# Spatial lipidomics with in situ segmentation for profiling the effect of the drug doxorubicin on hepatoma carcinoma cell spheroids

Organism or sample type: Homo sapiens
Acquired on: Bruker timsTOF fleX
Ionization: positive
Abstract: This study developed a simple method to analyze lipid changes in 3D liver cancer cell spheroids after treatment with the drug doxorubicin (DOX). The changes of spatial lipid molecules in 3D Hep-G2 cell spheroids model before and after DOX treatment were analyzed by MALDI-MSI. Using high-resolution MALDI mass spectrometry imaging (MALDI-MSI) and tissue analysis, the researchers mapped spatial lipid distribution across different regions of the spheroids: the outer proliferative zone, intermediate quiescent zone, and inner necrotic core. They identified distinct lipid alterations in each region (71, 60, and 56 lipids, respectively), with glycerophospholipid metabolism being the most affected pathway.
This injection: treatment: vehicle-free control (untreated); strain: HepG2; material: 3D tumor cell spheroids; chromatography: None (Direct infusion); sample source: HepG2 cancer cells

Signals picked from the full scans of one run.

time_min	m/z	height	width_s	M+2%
10.35	273.035	3.5e4	1	-
10.35	361.967	2.9e4	1	7
10.36	273.035	3.4e4	1	-
10.38	365.100	1.1e5	0	3
10.39	184.070	3.5e4	1	1
10.43	184.070	3.4e4	1	-
10.49	365.101	1.3e5	1	3
10.50	496.715	6.0e4	0	-
10.50	382.820	5.0e4	0	-
10.50	381.813	2.8e4	0	-
10.50	273.035	3.6e4	1	3
10.51	273.035	3.0e4	0	-
10.53	365.100	8.5e4	1	-
10.59	184.070	3.9e4	1	-
10.60	365.100	7.6e4	0	3
10.61	365.100	7.6e4	1	-
10.62	184.070	3.0e4	1	-
10.63	365.100	1.3e5	1	3
10.65	273.035	3.5e4	1	-
10.65	361.967	2.8e4	1	-
10.65	496.715	5.6e4	0	-
10.65	382.820	5.2e4	0	-
10.65	381.813	3.0e4	0	-
10.67	365.100	8.4e4	1	3
10.72	184.070	3.0e4	0	-
10.74	184.070	3.9e4	0	2
10.75	365.100	6.7e4	1	-
10.77	365.100	1.2e5	0	3
10.78	365.100	1.7e5	1	3
10.80	496.715	5.7e4	0	-
10.80	382.820	4.4e4	0	-
10.80	273.035	3.1e4	1	-
10.82	365.101	1.0e5	2	3
10.83	184.070	2.9e4	1	2
10.91	184.070	3.1e4	1	-
10.92	496.715	3.0e4	0	-
10.93	365.101	1.8e5	1	3
10.95	273.035	3.5e4	1	-
10.97	365.101	1.0e5	0	3
11.01	184.070	4.2e4	0	1
11.05	365.101	7.4e4	0	3
11.05	184.070	3.5e4	1	-
11.08	365.101	1.6e5	1	3
11.10	273.036	3.4e4	0	-
11.11	365.101	1.1e5	1	3
11.13	184.070	3.2e4	0	-
11.15	365.101	5.8e4	1	-
11.19	365.101	6.2e4	2	-
11.20	184.070	3.6e4	1	-
11.22	365.101	1.4e5	1	3
11.24	273.035	3.4e4	1	-
11.25	365.101	1.1e5	1	-
11.28	496.716	2.9e4	1	-
11.28	184.070	3.7e4	0	-
11.31	184.070	3.6e4	1	-
11.34	365.101	6.4e4	1	-
11.34	496.715	3.0e4	0	-
11.34	382.821	2.9e4	0	-
11.35	184.070	3.3e4	2	2
11.37	365.101	1.6e5	1	3
11.38	273.035	3.3e4	1	-
11.40	365.101	9.1e4	1	3
11.43	184.070	2.8e4	1	1
11.46	184.070	4.2e4	0	-
11.49	184.070	3.1e4	1	-
11.51	365.101	1.7e5	1	4
11.53	273.035	3.2e4	1	-
11.55	365.101	7.4e4	2	-
11.58	184.070	4.0e4	1	-
11.64	184.070	3.1e4	1	-
11.66	365.101	1.8e5	1	3
11.68	273.036	3.6e4	1	-
11.68	361.967	3.0e4	1	8
11.69	365.101	1.0e5	1	3
11.73	184.070	3.9e4	0	-
11.76	184.070	2.8e4	0	-
11.77	184.070	3.6e4	0	1
11.78	496.715	3.9e4	0	-
11.78	382.821	3.3e4	0	-
11.81	365.101	1.1e5	1	3
11.89	184.070	3.6e4	0	-
11.90	365.101	7.1e4	1	3
11.92	184.070	3.0e4	1	-
11.95	365.101	1.4e5	1	3
11.98	273.036	2.9e4	0	-
11.99	365.101	1.1e5	1	3
12.10	365.101	1.1e5	2	4
12.11	273.036	3.2e4	1	-
12.12	273.036	3.3e4	0	-
12.13	365.101	1.0e5	1	3
12.14	184.070	3.2e4	0	-
12.17	184.070	3.6e4	1	1
12.18	496.716	3.6e4	1	-
12.18	382.821	2.8e4	1	-
12.21	184.070	3.3e4	1	-
12.23	184.070	3.5e4	0	1
12.24	365.101	1.2e5	2	3
12.27	365.101	1.1e5	1	3
12.33	496.716	4.3e4	0	-
12.35	184.070	4.0e4	1	-
12.38	496.716	3.0e4	0	-
12.39	365.101	1.6e5	1	3
12.40	382.821	2.8e4	1	-
12.40	496.716	2.8e4	1	-
12.42	365.101	1.2e5	1	3
12.44	365.101	1.1e5	0	3
12.44	496.715	2.8e4	0	-
12.45	184.070	3.6e4	1	-
12.48	365.101	8.8e4	1	3
12.51	184.070	3.8e4	2	-
12.53	273.036	3.6e4	0	3
12.53	365.101	1.6e5	1	3
12.56	365.101	1.4e5	1	3
12.60	184.070	4.0e4	0	-
12.67	365.101	1.1e5	2	3
12.76	184.070	3.9e4	1	-
12.79	365.101	6.8e4	1	-
12.80	184.070	3.2e4	1	2
12.81	365.101	1.6e5	1	3
12.81	273.036	4.7e4	0	-
12.84	365.101	1.1e5	1	3
12.91	184.070	3.3e4	1	-
12.92	184.070	4.0e4	0	1
12.95	365.101	1.5e5	1	3
12.98	365.101	1.1e5	1	4
13.02	184.070	3.9e4	0	-
13.09	365.101	1.5e5	1	3
13.12	365.101	1.0e5	1	-
13.20	184.070	3.7e4	1	1
13.21	365.101	6.1e4	0	3
13.23	365.101	1.4e5	1	3
13.26	365.101	1.3e5	1	3
13.27	184.070	3.5e4	1	-
13.28	184.070	3.3e4	1	-
13.29	365.101	7.4e4	1	-
13.30	365.101	6.5e4	1	-
13.33	184.070	3.0e4	1	-
13.36	365.101	1.3e5	1	3
13.39	365.101	1.6e5	2	3
13.39	395.111	3.5e4	1	4
13.44	184.070	4.0e4	1	-
13.49	184.070	2.8e4	1	-
13.50	365.101	1.6e5	1	3
13.51	273.036	2.9e4	0	-
13.53	365.101	1.4e5	2	3
13.53	395.111	3.0e4	1	4
13.58	184.070	4.8e4	0	1
13.59	184.070	3.7e4	1	-
13.63	365.101	1.4e5	0	3
13.64	365.101	1.5e5	0	3
13.67	382.821	4.3e4	0	-
13.71	184.070	3.6e4	0	-
13.73	184.070	3.6e4	1	1
13.77	365.101	1.6e5	2	3
13.80	273.036	2.8e4	1	3
13.82	184.070	3.9e4	1	-
13.86	184.070	3.6e4	1	1
13.91	365.101	1.5e5	1	3
13.93	273.036	3.3e4	1	-
13.96	184.070	3.5e4	0	-
13.99	184.070	3.8e4	0	1
14.00	365.101	7.5e4	0	3
14.03	365.101	1.4e5	0	-
14.04	365.101	1.9e5	1	3
14.04	395.111	3.5e4	1	4
14.06	273.036	3.8e4	0	3
14.10	184.070	3.5e4	1	1
14.14	184.070	3.2e4	1	-
14.17	365.101	1.7e5	1	3
14.17	395.111	2.9e4	1	3
14.18	273.036	2.9e4	1	-
14.19	273.036	3.6e4	1	2
14.20	365.101	1.1e5	1	3
14.23	184.070	5.3e4	0	1
14.25	184.070	3.1e4	2	-
14.29	395.111	3.0e4	2	4
14.30	365.101	1.6e5	2	-
14.31	273.035	2.9e4	1	-
14.33	365.101	8.3e4	1	-
14.34	382.820	2.8e4	0	-
14.37	184.070	3.3e4	1	-
14.41	365.101	1.5e5	2	-
14.41	395.111	2.9e4	2	4
14.45	496.716	3.9e4	0	-
14.45	382.821	3.5e4	0	-
14.46	365.101	1.5e5	0	3
14.47	496.715	4.8e4	0	-
14.47	382.820	4.1e4	0	-
14.48	184.070	3.4e4	0	-
14.53	365.101	1.6e5	2	3
14.53	395.111	3.1e4	1	3
14.56	273.036	3.1e4	1	-
14.57	273.036	2.9e4	0	-
14.58	365.101	1.1e5	1	3
14.61	184.070	3.5e4	1	-
14.62	365.101	1.0e5	0	3
14.65	365.101	1.4e5	2	3
14.69	365.101	1.2e5	1	3
14.72	184.070	3.4e4	1	-
14.76	184.070	3.3e4	1	1
14.78	365.101	2.0e5	1	3
14.78	395.111	3.9e4	1	3
14.80	273.035	3.2e4	0	-
14.80	365.101	1.5e5	1	3
14.84	184.070	3.4e4	1	-
14.88	395.111	3.2e4	1	3
14.89	365.101	1.5e5	2	4
14.91	365.101	1.7e5	1	3
14.94	184.070	3.1e4	1	-
14.97	184.070	3.7e4	1	-
14.99	365.101	1.5e5	2	3
14.99	395.111	3.5e4	1	3
15.01	496.715	3.2e4	1	-
15.02	273.035	3.1e4	0	3
15.07	184.070	3.0e4	1	1
15.09	365.101	1.2e5	2	3
15.15	365.101	1.4e5	1	3
15.19	365.101	8.7e4	1	3
15.19	273.036	3.7e4	0	-
15.20	365.101	1.2e5	1	3
